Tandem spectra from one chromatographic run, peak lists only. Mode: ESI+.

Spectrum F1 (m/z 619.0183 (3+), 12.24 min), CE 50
strong (>30%): 1490.564 408.387

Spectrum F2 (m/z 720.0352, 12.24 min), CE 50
strong (>30%): 484.955 404.985 290.956 136.062
medium (5-30%): 274.225 130.105

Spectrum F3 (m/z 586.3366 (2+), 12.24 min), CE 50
strong (>30%): 758.712 547.416 144.584

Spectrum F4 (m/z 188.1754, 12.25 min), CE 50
strong (>30%): 84.080 75.310 50.676 46.791

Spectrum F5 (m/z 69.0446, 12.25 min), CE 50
strong (>30%): 69.045
medium (5-30%): 55.525

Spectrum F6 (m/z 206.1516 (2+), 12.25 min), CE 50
strong (>30%): 206.152 84.081
medium (5-30%): 295.861 241.157 184.159 179.521 70.065 60.081 58.065 55.508

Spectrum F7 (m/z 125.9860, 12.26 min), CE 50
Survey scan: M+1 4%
strong (>30%): 108.045 84.960 64.087

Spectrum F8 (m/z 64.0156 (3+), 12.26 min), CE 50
strong (>30%): 182.819 92.859 77.499 76.933 53.429

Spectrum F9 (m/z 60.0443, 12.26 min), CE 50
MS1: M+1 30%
strong (>30%): 60.044 43.018
weak (<5%): 42.034

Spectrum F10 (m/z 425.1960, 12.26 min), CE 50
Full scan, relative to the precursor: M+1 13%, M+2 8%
strong (>30%): 278.144 235.064 219.069 95.060

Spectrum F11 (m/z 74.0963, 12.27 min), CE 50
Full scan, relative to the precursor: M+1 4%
strong (>30%): 74.096
medium (5-30%): 46.065

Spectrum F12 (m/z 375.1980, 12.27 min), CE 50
strong (>30%): 202.035 187.979 132.062 70.065 65.066

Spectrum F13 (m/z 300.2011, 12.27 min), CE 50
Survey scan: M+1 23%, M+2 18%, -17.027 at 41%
strong (>30%): 206.079 50.453

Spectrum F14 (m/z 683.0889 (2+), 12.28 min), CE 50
strong (>30%): 328.809 200.374 194.576

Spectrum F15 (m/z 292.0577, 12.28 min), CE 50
strong (>30%): 97.029 80.050
medium (5-30%): 162.793 117.376 82.692 71.546 70.629 66.089

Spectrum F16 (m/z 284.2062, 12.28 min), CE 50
strong (>30%): 119.646 115.643 82.908 72.424

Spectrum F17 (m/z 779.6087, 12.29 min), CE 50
strong (>30%): 472.703 305.658 148.079 143.284 114.019

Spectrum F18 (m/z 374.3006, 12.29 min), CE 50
strong (>30%): 280.578 121.381 99.085 92.871 83.806 72.007 67.407

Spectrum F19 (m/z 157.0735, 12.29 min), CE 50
strong (>30%): 111.075
medium (5-30%): 113.109 110.071 96.064 94.048 84.064
weak (<5%): 83.060

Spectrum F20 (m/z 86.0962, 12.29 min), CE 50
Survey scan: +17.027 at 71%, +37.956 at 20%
strong (>30%): 86.097 58.065

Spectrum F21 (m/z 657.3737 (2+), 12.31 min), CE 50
strong (>30%): 863.623 857.189 237.145 152.361

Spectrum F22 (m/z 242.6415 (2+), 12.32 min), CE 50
strong (>30%): 306.217 240.171 88.039 84.081 58.065
medium (5-30%): 369.250 351.241 242.642 234.130 197.645 195.149 195.113 185.129 176.123 153.613 134.045 128.107 126.091 116.034 99.008 98.078 85.065 74.024 70.065 70.029 67.054
weak (<5%): 423.636 222.161

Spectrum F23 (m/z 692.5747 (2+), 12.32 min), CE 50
strong (>30%): 898.170 480.217

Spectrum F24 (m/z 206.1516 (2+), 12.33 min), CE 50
strong (>30%): 206.152 84.081 58.065
medium (5-30%): 336.190 241.155 225.007 184.158 125.111 116.053 94.993 87.492 70.065 60.081

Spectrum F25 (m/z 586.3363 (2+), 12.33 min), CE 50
strong (>30%): 1084.444 438.010 434.118 235.739 234.132 222.914 218.636 185.164 130.758 129.102 124.938

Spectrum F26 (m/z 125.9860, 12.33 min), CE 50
strong (>30%): 108.045 94.020 84.960

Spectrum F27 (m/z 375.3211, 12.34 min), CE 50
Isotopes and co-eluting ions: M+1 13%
strong (>30%): 266.099 208.657 136.393 60.396 56.688

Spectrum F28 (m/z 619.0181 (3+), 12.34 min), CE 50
strong (>30%): 428.564 175.861 159.744

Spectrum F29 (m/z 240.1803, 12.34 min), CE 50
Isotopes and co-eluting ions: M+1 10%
strong (>30%): 131.788 129.618 98.151 89.247 51.547

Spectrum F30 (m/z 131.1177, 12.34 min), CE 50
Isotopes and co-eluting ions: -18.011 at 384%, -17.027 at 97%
strong (>30%): 131.118
medium (5-30%): 88.076

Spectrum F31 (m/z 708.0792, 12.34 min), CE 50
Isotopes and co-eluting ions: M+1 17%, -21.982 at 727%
strong (>30%): 318.933 222.913 132.359 125.571 124.938

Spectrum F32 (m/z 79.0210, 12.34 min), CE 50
strong (>30%): 79.021
medium (5-30%): 63.998

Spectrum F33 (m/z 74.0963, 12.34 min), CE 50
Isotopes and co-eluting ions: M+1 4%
strong (>30%): 74.096
medium (5-30%): 46.065

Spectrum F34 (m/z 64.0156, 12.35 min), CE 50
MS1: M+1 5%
strong (>30%): 58.453 43.093 42.854

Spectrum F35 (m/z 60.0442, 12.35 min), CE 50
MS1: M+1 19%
strong (>30%): 60.044 43.018
weak (<5%): 42.034

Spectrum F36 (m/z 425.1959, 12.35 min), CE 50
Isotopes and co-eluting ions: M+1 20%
strong (>30%): 154.128 94.637 87.058 74.009 66.647

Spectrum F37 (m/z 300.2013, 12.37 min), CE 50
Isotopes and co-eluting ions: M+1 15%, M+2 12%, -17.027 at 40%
strong (>30%): 228.419 84.464 82.611 63.172 51.330

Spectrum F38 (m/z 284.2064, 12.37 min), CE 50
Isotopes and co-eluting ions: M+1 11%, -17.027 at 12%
strong (>30%): 222.326 182.762 130.219 121.815 114.422 97.315 78.881 68.792 66.236

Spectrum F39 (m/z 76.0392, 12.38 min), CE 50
strong (>30%): 76.039 47.945

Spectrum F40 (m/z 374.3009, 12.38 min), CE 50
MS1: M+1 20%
strong (>30%): 363.498 166.714 115.378 81.416 79.997 74.926 70.043 62.782

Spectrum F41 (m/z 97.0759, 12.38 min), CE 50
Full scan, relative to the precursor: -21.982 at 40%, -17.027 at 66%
strong (>30%): 97.076
medium (5-30%): 53.254

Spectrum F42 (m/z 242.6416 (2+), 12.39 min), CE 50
strong (>30%): 306.218 242.642 240.171 88.039 84.081 58.065
medium (5-30%): 369.249 351.239 334.213 234.129 233.637 222.160 197.644 195.149 185.128 153.613 134.045 128.107 116.034 98.078 85.065 74.024 70.065 67.054
weak (<5%): 176.123 126.091 99.008 70.029

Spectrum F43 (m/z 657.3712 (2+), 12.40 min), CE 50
strong (>30%): 1092.711 823.125 769.094 740.905 734.861 731.127 710.948 683.324 613.647 598.288 565.274 536.977 509.229 484.232 449.321 446.474 445.662 431.276 422.453 389.923 381.678 379.737 374.631 350.465 340.206 306.427 265.598 189.150

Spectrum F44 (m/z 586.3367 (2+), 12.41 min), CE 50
strong (>30%): 468.160 361.311 333.141 185.165 181.025 149.875 129.102 123.023

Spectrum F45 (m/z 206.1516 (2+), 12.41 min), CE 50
strong (>30%): 206.152 84.081 58.065
medium (5-30%): 324.580 241.155 164.936 142.944 138.092 100.884 89.945 70.065 64.335 60.586 54.325

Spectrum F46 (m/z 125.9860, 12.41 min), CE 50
strong (>30%): 108.045 86.116 84.960 84.080 83.918

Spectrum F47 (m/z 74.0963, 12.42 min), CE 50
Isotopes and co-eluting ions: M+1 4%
strong (>30%): 74.096
medium (5-30%): 46.065

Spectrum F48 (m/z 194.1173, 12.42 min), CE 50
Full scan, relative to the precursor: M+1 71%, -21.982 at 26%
strong (>30%): 194.117 135.044 58.065
medium (5-30%): 107.049 83.996

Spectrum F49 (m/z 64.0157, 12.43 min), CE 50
strong (>30%): 53.684 51.240 48.363

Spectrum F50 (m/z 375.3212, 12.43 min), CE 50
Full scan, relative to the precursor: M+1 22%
strong (>30%): 85.108 76.938 72.297

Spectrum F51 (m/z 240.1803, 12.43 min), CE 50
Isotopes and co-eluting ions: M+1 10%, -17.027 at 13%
strong (>30%): 144.509 109.571 89.060 61.606 61.230

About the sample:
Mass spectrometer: Thermo Orbitrap Exploris 240
Run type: pooled QC
This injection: chromatography: HILIC; Atlantis Premier BEH Z-HILIC (100 x 2.1mm, 1.7um); material: Red blood cells
Title: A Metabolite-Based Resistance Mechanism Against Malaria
